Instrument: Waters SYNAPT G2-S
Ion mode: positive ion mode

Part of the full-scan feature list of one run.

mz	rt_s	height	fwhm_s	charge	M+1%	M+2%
185.078	1394	2.4e2	25	-	-	-
542.557	1395	4.1e2	25	-	-	-
570.594	1395	4.0e2	14	-	-	-
837.227	1395	3.7e2	49	-	-	-
240.984	1395	3.0e2	19	-	-	-
430.083	1395	2.1e2	16	-	-	-
706.133	1396	3.0e2	15	-	-	-
312.150	1396	2.8e2	14	-	-	-
182.057	1396	2.7e2	6	-	-	-
523.595	1396	2.1e2	17	-	-	-
538.159	1397	5.3e2	11	-	-	-
530.524	1397	5.3e2	15	-	-	-
409.176	1397	2.7e2	55	-	-	-
148.996	1397	2.2e2	7	-	-	-
552.622	1397	2.1e2	15	-	-	-
387.129	1398	2.1e2	9	-	-	-
343.010	1399	2.2e2	17	-	-	-
681.569	1400	3.6e2	16	-	-	-
346.304	1400	2.7e2	12	-	-	-
519.131	1400	2.6e2	16	-	-	-
265.112	1401	4.3e2	22	-	-	-
402.400	1401	3.6e2	13	-	-	-
253.045	1401	2.7e2	25	-	-	-
367.408	1401	2.2e2	11	-	-	-
703.525	1401	2.1e2	13	-	-	-
394.434	1402	2.8e2	64	-	-	-
663.448	1402	2.2e2	9	-	-	-
217.103	1403	2.9e2	8	-	-	-
331.057	1403	2.2e2	15	-	-	-
275.101	1403	2.1e2	17	-	-	-
375.086	1404	3.0e2	7	-	-	-
368.418	1404	2.9e2	55	-	-	-
803.235	1406	3.9e2	75	-	-	-
408.357	1406	3.6e2	19	-	-	-
708.122	1406	3.5e2	18	-	-	-
329.029	1406	2.8e2	62	-	-	-
354.279	1406	2.3e2	11	-	-	-
571.592	1407	3.2e2	31	-	-	-
185.078	1408	2.6e2	41	-	-	-
417.029	1409	2.4e2	22	-	-	-
691.587	1409	2.2e2	28	-	-	-
366.407	1410	2.5e2	9	-	-	-
418.239	1410	2.5e2	7	-	-	-
333.056	1410	2.2e2	7	-	-	-
631.103	1411	3.3e2	32	-	-	-
373.180	1411	2.8e2	6	-	-	-
312.358	1411	2.7e2	53	-	-	-
391.204	1411	2.4e2	13	-	-	-
127.073	1411	2.4e2	40	-	-	-
143.029	1411	2.1e2	11	-	-	-
782.142	1412	3.9e2	27	-	-	-
334.132	1412	2.8e2	16	-	-	-
539.151	1412	2.6e2	8	-	-	-
181.167	1413	3.6e2	15	-	-	-
104.991	1413	3.5e2	23	-	-	-
615.395	1413	2.4e2	38	-	-	-
304.056	1414	2.9e2	14	-	-	-
423.157	1414	2.5e2	32	-	-	-
659.970	1414	2.3e2	19	-	-	-
504.102	1414	2.3e2	19	-	-	-
288.081	1414	2.2e2	9	-	-	-
269.018	1415	4.3e2	12	-	-	-
282.088	1415	3.4e2	9	-	-	-
350.105	1416	4.2e2	55	-	-	-
500.470	1416	3.1e2	13	-	-	-
240.229	1417	3.2e2	54	-	-	-
375.097	1417	2.6e2	15	-	-	-
101.949	1417	2.2e2	22	-	-	-
689.190	1418	3.2e2	27	-	-	-
365.151	1419	3.2e2	34	-	-	-
221.081	1419	2.8e2	38	-	-	-
247.037	1419	2.6e2	5	-	-	-
262.978	1421	3.8e2	8	-	-	-
332.350	1421	3.1e2	12	-	-	-
445.286	1421	2.4e2	22	-	-	-
310.197	1421	2.2e2	16	-	-	-
133.062	1422	4.6e2	41	-	-	-
803.227	1422	4.3e2	9	-	-	-
282.047	1422	2.9e2	11	-	-	-
663.443	1422	2.5e2	30	-	-	-
488.502	1423	4.6e2	34	-	-	-
725.217	1423	2.6e2	12	-	-	-
284.992	1423	2.6e2	36	-	-	-
526.421	1423	2.2e2	27	-	-	-
209.169	1424	2.6e2	5	-	-	-
315.082	1424	2.6e2	12	-	-	-
275.102	1425	2.8e2	20	-	-	-
593.933	1425	2.7e2	5	-	-	-
474.463	1425	2.4e2	14	-	-	-
261.126	1425	2.2e2	5	-	-	-
516.538	1426	4.7e2	5	-	-	-
503.099	1426	4.3e2	13	1	46	54
247.029	1426	3.7e2	30	-	-	-
307.047	1426	2.6e2	16	-	-	-
386.118	1426	2.5e2	25	-	-	-
360.953	1427	4.3e2	10	-	-	-
212.234	1427	3.4e2	19	-	-	-
240.982	1427	3.3e2	29	-	-	-
570.448	1427	2.2e2	14	-	-	-
149.025	1428	3.6e2	3	-	-	-
277.100	1428	2.6e2	45	-	-	-
681.983	1428	2.4e2	8	-	-	-
375.207	1428	2.3e2	28	-	-	-
430.082	1428	2.3e2	22	-	-	-
326.960	1429	3.1e2	17	-	-	-
502.486	1429	2.6e2	23	-	-	-
416.031	1429	2.6e2	10	-	-	-
327.199	1429	2.3e2	12	-	-	-
289.066	1429	2.2e2	8	-	-	-
253.043	1430	4.4e2	12	-	-	-
169.133	1430	3.6e2	11	-	-	-
333.052	1430	2.8e2	8	-	-	-
543.558	1431	2.4e2	13	-	-	-
360.331	1431	2.2e2	23	-	-	-
392.235	1433	3.8e2	13	-	-	-
614.174	1433	3.6e2	16	-	-	-
363.366	1433	3.3e2	18	-	-	-
708.124	1433	3.0e2	8	-	-	-
302.098	1433	2.8e2	20	-	-	-
332.958	1433	2.8e2	10	-	-	-
334.131	1433	2.7e2	22	-	-	-
725.220	1433	2.7e2	6	-	-	-
247.036	1433	2.6e2	11	-	-	-
647.922	1433	2.2e2	7	-	-	-
213.110	1434	2.4e2	19	-	-	-
681.566	1435	3.4e2	26	-	-	-
130.157	1435	3.1e2	20	-	-	-
751.220	1437	2.4e2	7	-	-	-
424.196	1437	2.4e2	28	-	-	-
488.499	1438	4.0e2	7	-	-	-
143.030	1439	2.1e2	6	-	-	-
230.136	1440	3.6e2	17	-	-	-
277.099	1440	2.4e2	8	-	-	-
312.149	1441	3.7e2	11	-	-	-
489.310	1441	2.9e2	8	-	-	-
394.432	1442	3.0e2	8	-	-	-
708.118	1443	4.6e2	9	-	-	-
127.073	1443	2.3e2	19	-	-	-
837.219	1444	3.5e2	5	-	-	-
214.249	1445	2.6e2	20	-	-	-
691.589	1445	2.5e2	30	-	-	-
231.247	1445	2.2e2	11	-	-	-
802.239	1446	4.7e2	9	-	-	-
269.017	1446	3.8e2	27	-	-	-
209.169	1446	2.7e2	25	-	-	-
350.108	1446	2.7e2	19	-	-	-
519.131	1446	2.1e2	24	-	-	-
440.169	1447	2.8e2	43	-	-	-
785.222	1447	2.3e2	20	-	-	-
523.592	1448	2.8e2	13	-	-	-
401.215	1448	2.5e2	15	-	-	-
195.183	1448	2.1e2	12	-	-	-
504.101	1449	2.5e2	19	-	-	-
639.269	1449	2.5e2	9	-	-	-
226.178	1450	3.0e2	8	-	-	-
488.501	1451	4.7e2	19	-	-	-
171.146	1453	3.5e2	10	-	-	-
363.369	1453	2.7e2	15	-	-	-
407.180	1453	2.6e2	12	-	-	-
837.225	1454	4.0e2	13	-	-	-
312.356	1454	2.4e2	18	-	-	-
577.363	1454	2.3e2	14	-	-	-
403.404	1454	2.2e2	21	-	-	-
375.089	1455	4.5e2	7	-	-	-
360.383	1455	3.2e2	10	-	-	-
666.576	1455	3.1e2	14	-	-	-
708.126	1455	3.1e2	6	-	-	-
373.180	1455	3.0e2	22	-	-	-
327.377	1455	2.6e2	14	-	-	-
294.168	1455	2.1e2	18	-	-	-
342.010	1456	2.6e2	14	-	-	-
242.281	1456	2.1e2	17	-	-	-
247.034	1459	2.7e2	14	-	-	-
460.467	1460	3.3e2	10	-	-	-
376.348	1462	2.7e2	16	-	-	-
615.170	1463	2.3e2	17	-	-	-
489.045	1463	2.1e2	19	-	-	-
375.091	1465	4.7e2	10	-	-	-
418.232	1465	3.5e2	6	-	-	-
154.083	1465	2.4e2	13	-	-	-
171.147	1466	3.9e2	17	-	-	-
277.101	1466	3.0e2	5	-	-	-
386.119	1466	2.9e2	9	-	-	-
635.403	1466	2.8e2	40	-	-	-
522.590	1467	3.5e2	14	-	-	-
689.191	1469	3.8e2	27	-	-	-
474.462	1469	3.5e2	11	-	-	-
348.320	1469	3.0e2	63	-	-	-
133.022	1469	2.5e2	17	-	-	-
332.939	1469	2.3e2	13	-	-	-
453.203	1469	2.2e2	9	-	-	-
707.111	1470	5.4e2	9	-	-	-
288.084	1470	3.6e2	8	-	-	-
512.405	1470	2.9e2	21	-	-	-
366.406	1470	2.8e2	12	-	-	-
302.098	1470	2.8e2	16	-	-	-
423.157	1470	2.7e2	23	-	-	-
836.208	1470	2.6e2	7	-	-	-
195.183	1470	2.3e2	14	-	-	-
178.870	1470	2.3e2	28	-	-	-
